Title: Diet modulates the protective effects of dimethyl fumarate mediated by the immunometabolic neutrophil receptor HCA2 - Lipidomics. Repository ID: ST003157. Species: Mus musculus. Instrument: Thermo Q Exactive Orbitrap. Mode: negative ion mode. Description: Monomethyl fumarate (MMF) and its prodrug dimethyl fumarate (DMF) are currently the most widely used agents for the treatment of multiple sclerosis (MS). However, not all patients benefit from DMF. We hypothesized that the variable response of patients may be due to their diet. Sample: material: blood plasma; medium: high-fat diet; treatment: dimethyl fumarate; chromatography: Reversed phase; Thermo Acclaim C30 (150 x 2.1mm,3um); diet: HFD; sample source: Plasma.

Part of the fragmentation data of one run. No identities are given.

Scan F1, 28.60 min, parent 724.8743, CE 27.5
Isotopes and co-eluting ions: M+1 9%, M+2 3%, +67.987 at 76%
78.8869=0.27
84.0392=0.31
91.9738=1.00
112.9870=0.60
180.9743=0.35
248.9624=0.53
302.7819=0.35
538.2994=0.36

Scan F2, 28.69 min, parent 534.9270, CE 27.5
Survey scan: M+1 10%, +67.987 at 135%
90.0836=0.42
91.9751=1.00
197.0377=0.47
285.9168=0.43
352.2734=0.49
355.7891=0.42
361.4377=0.49
425.7494=0.48

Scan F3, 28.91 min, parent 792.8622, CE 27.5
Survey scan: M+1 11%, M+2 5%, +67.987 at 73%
91.9756=1.00
112.9874=0.41
180.9739=0.25
248.9614=0.85
305.2679=0.29
463.3089=0.24
547.3920=0.24

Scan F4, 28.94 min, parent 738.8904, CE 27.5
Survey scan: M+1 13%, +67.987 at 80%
91.9735=1.00
111.9611=0.29
248.9608=0.32
294.2568=0.33
386.0563=0.32
402.4522=0.36

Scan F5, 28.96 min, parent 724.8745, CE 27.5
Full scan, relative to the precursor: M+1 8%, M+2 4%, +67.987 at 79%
54.9742=0.38
91.9776=1.00
112.9873=0.66
180.9751=0.50
185.1769=0.33
248.9600=0.42
410.0881=0.37

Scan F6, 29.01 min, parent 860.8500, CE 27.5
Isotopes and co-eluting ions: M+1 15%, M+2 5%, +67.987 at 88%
91.9761=1.00
112.9875=0.62
121.1249=0.26
166.9031=0.22
248.9619=0.55
316.9476=0.48
685.3284=0.26

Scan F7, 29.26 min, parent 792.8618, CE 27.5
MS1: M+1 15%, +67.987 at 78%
59.0400=0.22
91.9739=1.00
91.9794=0.45
112.9875=0.62
162.8927=0.27
180.9751=0.49
248.9620=0.95
350.6816=0.28
543.2764=0.35

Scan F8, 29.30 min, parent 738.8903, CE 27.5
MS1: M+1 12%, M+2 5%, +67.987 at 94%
64.0530=0.18
91.9747=1.00
112.9867=0.34
394.0360=0.23
403.8373=0.26
591.0239=0.27
710.3732=0.25

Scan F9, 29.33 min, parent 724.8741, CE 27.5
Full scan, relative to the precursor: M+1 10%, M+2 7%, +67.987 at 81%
52.9510=0.23
91.9711=0.50
91.9769=1.00
112.9873=0.79
180.9739=0.40
248.9613=0.62
264.8268=0.36
350.2163=0.32

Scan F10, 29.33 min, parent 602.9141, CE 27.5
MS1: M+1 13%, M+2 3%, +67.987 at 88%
91.9752=1.00
112.9870=0.62
118.0794=0.29
137.1726=0.31
183.0940=0.32
227.7852=0.31
411.0089=0.45
427.9711=0.38
515.1705=0.33

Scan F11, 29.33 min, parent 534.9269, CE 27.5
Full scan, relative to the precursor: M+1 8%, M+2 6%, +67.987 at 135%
91.9730=0.92
112.9869=1.00
466.0735=0.47
503.2380=0.55

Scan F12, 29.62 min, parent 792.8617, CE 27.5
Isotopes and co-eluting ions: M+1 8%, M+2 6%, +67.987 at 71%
91.9770=1.00
100.8811=0.31
112.9873=0.83
176.0388=0.28
248.9601=0.65
293.1261=0.27
358.9710=0.31
